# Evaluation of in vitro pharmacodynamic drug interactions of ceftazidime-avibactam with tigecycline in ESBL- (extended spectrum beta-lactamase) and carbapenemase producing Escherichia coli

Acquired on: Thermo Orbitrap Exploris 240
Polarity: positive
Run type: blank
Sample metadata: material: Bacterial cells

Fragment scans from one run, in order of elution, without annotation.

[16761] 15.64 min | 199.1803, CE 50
	{74.0964, 96%}
	{135.0911, 94%}
	{196.9815, 100%}

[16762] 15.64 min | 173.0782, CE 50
	{50.4856, 89%}
	{51.6703, 86%}
	{58.3014, 98%}
	{66.5363, 100%}

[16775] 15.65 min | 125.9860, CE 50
	{69.9349, 62%}
	{84.9598, 100%}
	{108.0193, 63%}

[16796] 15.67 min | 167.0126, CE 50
	{62.9938, 49%}
	{121.0845, 100%}
	{139.1231, 95%}

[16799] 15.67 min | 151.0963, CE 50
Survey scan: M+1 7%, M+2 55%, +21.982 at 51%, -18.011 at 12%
	{56.3425, 100%}
	{95.9727, 90%}

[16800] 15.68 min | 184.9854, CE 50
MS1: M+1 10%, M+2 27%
	{62.2222, 88%}
	{85.5105, 99%}
	{103.2118, 83%}
	{111.7400, 88%}
	{129.2973, 100%}

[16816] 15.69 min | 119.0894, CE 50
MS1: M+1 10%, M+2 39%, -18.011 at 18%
	{51.0676, 85%}
	{53.5143, 100%}
	{56.4910, 84%}
	{60.2973, 85%}
	{61.0043, 77%}
	{70.5269, 83%}
	{73.0841, 94%}
	{77.2148, 79%}

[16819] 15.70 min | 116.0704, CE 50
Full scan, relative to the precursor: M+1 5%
	{70.0650, 100%}
	{116.0705, 20%}

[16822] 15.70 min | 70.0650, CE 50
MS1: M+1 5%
	{43.0543, 1%}
	{70.0650, 100%}

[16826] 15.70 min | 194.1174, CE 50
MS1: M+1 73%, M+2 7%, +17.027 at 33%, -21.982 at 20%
	{58.0651, 37%}
	{107.0493, 31%}
	{135.0439, 100%}
	{194.1168, 40%}

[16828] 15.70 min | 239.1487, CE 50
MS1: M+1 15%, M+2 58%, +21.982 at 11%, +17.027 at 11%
	{50.0299, 46%}
	{228.4033, 100%}

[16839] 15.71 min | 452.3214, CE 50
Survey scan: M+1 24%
	{70.1816, 21%}
	{89.0593, 26%}
	{139.7724, 20%}
	{166.3889, 23%}
	{228.4225, 100%}
	{386.2083, 21%}

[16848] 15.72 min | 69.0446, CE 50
	{59.9374, 11%}
	{61.1086, 11%}
	{69.0446, 100%}

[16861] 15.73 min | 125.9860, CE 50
	{67.8888, 69%}
	{84.9596, 100%}
	{93.9156, 68%}

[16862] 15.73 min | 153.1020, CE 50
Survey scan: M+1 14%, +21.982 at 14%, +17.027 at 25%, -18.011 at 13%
	{45.0372, 100%}
	{59.8967, 92%}
	{69.3253, 95%}
	{70.1373, 93%}
	{74.3050, 77%}
	{74.4308, 98%}
	{111.7601, 91%}
	{150.8468, 84%}

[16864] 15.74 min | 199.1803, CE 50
	{63.0065, 87%}
	{74.0965, 100%}
	{162.1353, 81%}
	{186.2231, 87%}
	{191.1853, 86%}
	{194.0550, 86%}

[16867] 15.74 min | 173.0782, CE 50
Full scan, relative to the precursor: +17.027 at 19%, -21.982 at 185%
	{122.1369, 100%}

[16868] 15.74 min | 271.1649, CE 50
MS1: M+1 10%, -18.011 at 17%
	{50.6835, 44%}
	{103.5817, 38%}
	{162.5482, 39%}
	{223.5855, 39%}
	{228.4165, 100%}

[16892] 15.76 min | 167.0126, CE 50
	{43.5802, 54%}
	{44.2173, 44%}
	{56.4159, 65%}
	{84.9594, 67%}
	{108.3108, 51%}
	{114.1978, 62%}
	{121.0844, 100%}

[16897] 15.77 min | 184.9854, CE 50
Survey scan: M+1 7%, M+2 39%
	{43.0610, 95%}
	{49.2024, 87%}
	{91.3961, 100%}

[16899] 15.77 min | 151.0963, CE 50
	{42.4510, 93%}
	{42.6555, 91%}
	{58.3168, 99%}
	{100.4162, 93%}
	{137.0881, 92%}
	{146.4759, 100%}

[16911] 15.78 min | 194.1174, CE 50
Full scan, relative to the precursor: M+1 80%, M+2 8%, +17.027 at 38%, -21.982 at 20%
	{58.0653, 38%}
	{83.9467, 23%}
	{107.0492, 41%}
	{135.0445, 100%}
	{194.1170, 42%}

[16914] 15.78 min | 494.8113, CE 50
	{59.3316, 49%}
	{61.9489, 41%}
	{68.0273, 42%}
	{80.1891, 44%}
	{84.6791, 40%}
	{183.0739, 44%}
	{228.4017, 64%}
	{228.4307, 100%}

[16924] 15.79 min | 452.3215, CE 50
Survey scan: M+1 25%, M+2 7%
	{50.5135, 29%}
	{66.1918, 26%}
	{67.6124, 27%}
	{89.0595, 34%}
	{113.5614, 31%}
	{155.0705, 36%}
	{190.2185, 29%}
	{224.5279, 32%}
	{228.4294, 100%}

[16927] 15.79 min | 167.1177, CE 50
	{121.0845, 100%}
	{167.1170, 53%}

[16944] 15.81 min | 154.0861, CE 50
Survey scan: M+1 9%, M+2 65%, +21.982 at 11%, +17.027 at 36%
	{151.0421, 79%}
	{154.0864, 100%}

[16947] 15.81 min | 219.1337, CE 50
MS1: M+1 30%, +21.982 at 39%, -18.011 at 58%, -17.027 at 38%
	{55.0106, 98%}
	{55.8058, 90%}
	{58.9657, 97%}
	{59.4724, 97%}
	{72.4863, 98%}
	{103.7944, 92%}
	{108.0785, 90%}
	{119.2874, 86%}
	{129.6593, 98%}
	{198.6672, 100%}

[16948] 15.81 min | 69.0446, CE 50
	{63.6709, 10%}
	{67.2780, 9%}
	{67.5340, 9%}
	{69.0447, 100%}

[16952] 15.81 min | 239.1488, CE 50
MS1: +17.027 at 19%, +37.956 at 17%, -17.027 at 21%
	{109.8270, 47%}
	{228.4276, 100%}

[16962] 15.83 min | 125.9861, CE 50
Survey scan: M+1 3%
	{42.4512, 85%}
	{48.3378, 91%}
	{51.1325, 100%}
	{53.5463, 92%}
	{104.7372, 96%}
	{107.9488, 93%}

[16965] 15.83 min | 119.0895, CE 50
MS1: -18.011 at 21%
	{43.1871, 81%}
	{44.0783, 87%}
	{45.2110, 84%}
	{60.4244, 68%}
	{73.0836, 100%}
	{115.4386, 97%}

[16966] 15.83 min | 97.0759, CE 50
	{97.0399, 68%}
	{97.0755, 100%}

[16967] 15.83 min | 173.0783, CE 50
	{64.8089, 92%}
	{67.7763, 88%}
	{96.6068, 75%}
	{106.3252, 92%}
	{114.7575, 100%}
	{154.2137, 81%}

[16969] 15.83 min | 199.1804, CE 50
	{71.5481, 87%}
	{74.0965, 99%}
	{82.0865, 84%}
	{87.5231, 80%}
	{108.2063, 100%}
	{112.5754, 81%}
	{151.8662, 96%}
	{188.3894, 90%}

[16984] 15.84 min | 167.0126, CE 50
	{84.9595, 31%}
	{93.9368, 28%}
	{121.0840, 100%}
	{139.1236, 62%}

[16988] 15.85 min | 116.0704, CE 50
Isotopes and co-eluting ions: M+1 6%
	{70.0650, 100%}
	{116.0704, 23%}

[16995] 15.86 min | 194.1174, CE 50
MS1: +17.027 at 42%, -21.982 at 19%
	{58.0649, 27%}
	{74.9036, 17%}
	{135.0445, 100%}
	{194.1161, 41%}

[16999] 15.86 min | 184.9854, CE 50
	{48.1239, 98%}
	{68.7121, 100%}
	{142.5592, 99%}

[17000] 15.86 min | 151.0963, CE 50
	{71.9992, 80%}
	{72.0995, 85%}
	{78.7817, 100%}
	{106.0650, 82%}

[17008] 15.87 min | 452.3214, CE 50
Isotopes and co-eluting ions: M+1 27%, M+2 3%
	{88.0999, 20%}
	{95.5076, 21%}
	{100.5338, 19%}
	{104.3869, 18%}
	{155.0713, 32%}
	{196.1123, 22%}
	{215.4461, 22%}
	{228.4164, 100%}

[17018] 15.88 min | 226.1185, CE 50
	{57.5066, 61%}
	{70.0653, 100%}
	{83.7865, 65%}
	{113.8358, 64%}
	{146.4810, 56%}

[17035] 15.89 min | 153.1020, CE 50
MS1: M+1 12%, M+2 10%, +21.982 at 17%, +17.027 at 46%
	{45.1831, 85%}
	{46.1853, 79%}
	{55.1658, 86%}
	{75.8599, 83%}
	{80.1452, 85%}
	{92.0044, 88%}
	{94.7739, 100%}
	{103.8061, 87%}
	{108.0798, 91%}
	{145.4836, 78%}

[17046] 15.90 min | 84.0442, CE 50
	{56.0495, 59%}
	{84.0442, 100%}

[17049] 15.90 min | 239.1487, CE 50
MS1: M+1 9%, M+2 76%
	{64.1888, 32%}
	{69.7513, 31%}
	{82.0393, 31%}
	{84.2572, 43%}
	{87.2163, 35%}
	{101.2728, 38%}
	{165.7529, 35%}
	{228.4259, 100%}

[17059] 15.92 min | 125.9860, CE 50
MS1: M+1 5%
	{49.2106, 74%}
	{50.3537, 67%}
	{50.4168, 74%}
	{65.5811, 78%}
	{84.9594, 100%}

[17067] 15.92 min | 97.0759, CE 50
	{97.0395, 46%}
	{97.0757, 100%}

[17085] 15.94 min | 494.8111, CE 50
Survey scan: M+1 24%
	{158.0035, 100%}
	{205.0288, 85%}
	{437.8076, 76%}
	{485.9279, 83%}

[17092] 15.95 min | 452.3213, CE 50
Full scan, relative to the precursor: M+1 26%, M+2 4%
	{51.6253, 13%}
	{61.7267, 14%}
	{73.2953, 12%}
	{89.0597, 19%}
	{155.0706, 21%}
	{198.7501, 15%}
	{228.4175, 100%}

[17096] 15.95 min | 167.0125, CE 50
	{46.3170, 47%}
	{50.6591, 54%}
	{52.7947, 52%}
	{53.2083, 42%}
	{75.2824, 43%}
	{84.9599, 76%}
	{121.0843, 100%}
	{125.7303, 48%}

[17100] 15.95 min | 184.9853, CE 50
	{44.9113, 85%}
	{78.2129, 80%}
	{95.7335, 100%}
	{112.0101, 90%}
	{128.0010, 84%}
	{148.5146, 75%}
	{177.6169, 78%}

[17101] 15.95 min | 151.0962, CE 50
	{53.8984, 97%}
	{54.7724, 96%}
	{56.8341, 100%}
	{81.4766, 94%}
	{147.6434, 95%}

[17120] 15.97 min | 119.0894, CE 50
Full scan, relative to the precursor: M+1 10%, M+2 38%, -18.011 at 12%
	{49.1677, 80%}
	{52.4105, 100%}
	{65.1423, 83%}
	{68.5328, 95%}
	{77.5949, 81%}
	{92.7318, 90%}

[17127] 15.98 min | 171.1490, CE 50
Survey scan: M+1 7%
	{46.0651, 100%}
	{55.8362, 60%}
	{89.0715, 59%}
	{89.2270, 58%}
	{171.1512, 81%}

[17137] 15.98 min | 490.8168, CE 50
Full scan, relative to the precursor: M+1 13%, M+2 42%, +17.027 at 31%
	{63.3772, 47%}
	{70.3560, 44%}
	{70.9777, 40%}
	{90.2390, 41%}
	{92.3048, 46%}
	{104.0158, 40%}
	{123.4734, 47%}
	{140.9318, 43%}
	{228.4103, 100%}

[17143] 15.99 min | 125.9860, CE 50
	{52.5887, 49%}
	{59.6401, 42%}
	{84.9598, 100%}
	{95.8445, 49%}
	{108.0448, 61%}

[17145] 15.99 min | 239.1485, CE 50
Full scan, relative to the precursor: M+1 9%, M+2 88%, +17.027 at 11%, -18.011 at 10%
	{51.6204, 25%}
	{55.2647, 27%}
	{94.9842, 29%}
	{228.4128, 100%}

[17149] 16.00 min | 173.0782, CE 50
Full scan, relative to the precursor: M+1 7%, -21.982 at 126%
	{41.1939, 100%}
	{41.2096, 73%}
	{41.3771, 69%}
	{44.5029, 74%}
	{66.7284, 83%}

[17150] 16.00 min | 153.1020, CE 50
	{44.1525, 55%}
	{44.5371, 62%}
	{64.4643, 51%}
	{153.1018, 100%}

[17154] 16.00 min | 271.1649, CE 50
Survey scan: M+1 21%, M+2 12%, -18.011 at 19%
	{51.5580, 49%}
	{59.1395, 45%}
	{90.9904, 50%}
	{95.4433, 40%}
	{107.1229, 45%}
	{114.6664, 50%}
	{188.2524, 47%}
	{188.3096, 54%}
	{224.3149, 41%}
	{228.4235, 100%}

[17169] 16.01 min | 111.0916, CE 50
	{111.0553, 77%}
	{111.0918, 100%}
